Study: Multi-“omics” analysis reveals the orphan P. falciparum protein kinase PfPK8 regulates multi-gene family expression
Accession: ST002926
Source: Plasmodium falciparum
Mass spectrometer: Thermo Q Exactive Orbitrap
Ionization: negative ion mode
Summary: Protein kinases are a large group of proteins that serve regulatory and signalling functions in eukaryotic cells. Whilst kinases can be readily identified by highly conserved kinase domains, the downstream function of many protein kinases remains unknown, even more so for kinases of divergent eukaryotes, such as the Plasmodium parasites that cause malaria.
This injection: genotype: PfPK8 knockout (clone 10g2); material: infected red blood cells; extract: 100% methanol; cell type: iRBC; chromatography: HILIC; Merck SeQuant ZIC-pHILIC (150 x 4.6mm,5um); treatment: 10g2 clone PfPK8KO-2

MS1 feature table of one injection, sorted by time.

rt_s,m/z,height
951,737.963,7.8e4
951,396.200,6.6e4
951,377.922,5.2e4
951,303.013,5.1e4
952,333.059,3.7e5
952,444.103,2.0e5
952,357.949,1.9e5
952,259.971,1.9e5
952,334.126,1.0e5
952,890.871,8.5e4
952,328.115,8.3e4
952,498.966,6.8e4
952,432.102,5.7e4
952,172.559,5.0e4
953,112.977,1.9e5
953,96.978,1.8e5
953,140.000,1.8e5
953,194.927,1.4e5
953,792.894,1.3e5
953,140.027,1.1e5
953,339.179,1.1e5
953,360.117,8.4e4
953,400.990,6.7e4
953,103.999,5.3e4
954,455.925,1.8e5
954,553.901,1.2e5
954,134.865,5.8e4
956,166.023,6.9e4
957,96.981,5.1e4
958,174.947,1.2e5
958,428.856,7.0e4
958,608.835,4.8e4
959,663.028,1.9e5
959,484.987,1.6e5
959,510.859,1.3e5
959,685.007,1.2e5
959,198.918,9.4e4
959,782.983,8.9e4
959,761.006,6.0e4
959,526.831,5.7e4
960,282.020,2.7e5
960,203.067,2.5e5
960,112.997,1.3e5
960,96.965,1.2e5
960,873.452,5.2e4
961,472.169,9.2e4
961,587.029,6.4e4
961,171.006,4.8e4
962,152.986,1.3e5
962,404.053,7.1e4
962,232.903,6.9e4
962,532.839,5.0e4
962,647.283,4.8e4
963,317.146,7.7e4
963,527.958,6.5e4
963,330.880,6.2e4
964,112.979,1.3e5
964,252.039,9.5e4
965,836.961,8.3e4
966,505.988,4.3e5
966,738.984,2.4e5
966,565.011,1.2e5
966,415.076,1.1e5
966,415.123,5.2e4
966,858.942,5.0e4
966,989.093,4.8e4
967,543.030,3.9e5
967,641.007,2.2e5
967,112.977,2.0e5
967,317.098,1.5e5
967,379.955,1.3e5
967,500.972,1.2e5
967,760.960,6.2e4
967,369.010,5.0e4
968,281.979,4.6e5
968,336.994,3.7e5
968,662.986,1.8e5
968,198.054,1.2e5
968,467.035,1.0e5
968,630.063,5.9e4
968,891.116,5.7e4
968,205.984,5.7e4
969,303.961,7.2e4
969,401.938,6.2e4
970,434.970,5.0e4
971,458.153,4.7e4
972,112.996,9.7e4
972,598.213,9.4e4
972,336.888,5.0e4
973,500.236,3.8e5
973,583.071,1.4e5
974,287.029,8.2e4
975,485.094,1.3e5
975,409.100,6.3e4
975,863.566,5.9e4
976,112.992,1.3e5
976,308.058,6.5e4
976,507.076,6.1e4
976,605.052,4.8e4
978,263.041,8.6e4
979,282.157,3.0e5
979,219.563,1.0e5
979,538.109,8.0e4
979,370.990,7.7e4
979,88.040,7.2e4
979,456.079,6.7e4
979,374.168,6.3e4
979,170.022,5.9e4
979,112.975,5.8e4
980,358.102,3.1e5
980,273.015,2.6e5
980,440.132,2.4e5
980,242.115,1.8e5
980,380.134,8.9e4
980,351.079,8.5e4
980,282.107,6.3e4
981,380.085,5.6e4
981,197.018,5.3e4
983,118.952,1.2e5
983,294.995,7.3e4
984,401.060,2.1e5
984,112.979,1.4e5
984,485.135,6.3e4
984,361.030,5.4e4
984,273.002,5.2e4
985,303.083,4.1e5
985,558.005,7.0e4
985,417.021,6.2e4
985,579.985,6.1e4
985,460.028,3.6e5
985,482.010,9.6e4
985,384.033,9.1e4
985,180.952,8.3e4
985,285.073,5.6e4
985,690.259,5.3e4
987,116.929,1.4e5
987,180.522,6.3e4
987,148.044,5.5e4
988,319.044,2.2e5
988,593.083,5.0e4
989,275.089,3.8e5
989,134.047,3.8e5
989,397.130,3.0e5
989,840.045,2.8e5
989,309.507,1.2e5
989,394.059,1.0e5
989,373.066,6.7e4
989,259.141,6.5e4
989,764.050,6.2e4
989,862.026,6.1e4
990,439.096,2.4e5
990,537.073,5.9e4
991,112.977,2.1e5
991,112.996,1.2e5
991,178.051,8.9e4
991,620.017,5.9e4
992,471.121,5.2e4
993,185.567,6.4e4
994,330.108,7.6e4
994,147.030,6.2e4
995,232.130,4.6e5
995,454.976,9.3e4
995,445.016,8.9e4
995,632.173,6.8e4
995,323.147,6.7e4
995,394.124,6.3e4
995,112.973,5.3e4
995,160.962,5.1e4
996,470.118,2.5e5
996,378.983,1.2e5
996,519.052,9.8e4
996,282.964,9.6e4
997,302.147,6.2e4
997,492.102,5.1e4
997,289.116,4.9e4
998,476.958,8.3e4
998,375.152,7.8e4
998,370.979,5.8e4
999,136.950,9.9e4
999,289.068,8.3e4
1000,402.011,1.1e5
1001,338.990,1.7e5
1001,300.097,9.2e4
1001,96.975,7.1e4
1001,262.994,4.8e4
1001,360.972,4.8e4
1002,88.988,1.1e5
1002,304.079,1.0e5
1002,349.054,5.5e4
1003,149.009,3.8e5
1003,487.306,5.9e4
1004,274.141,2.7e5
1004,260.125,1.2e5
1004,318.094,9.2e4
1004,136.962,9.1e4
1006,275.018,3.9e5
1008,545.037,1.1e5
1008,288.084,8.8e4
1008,112.979,8.4e4
1008,436.039,7.3e4
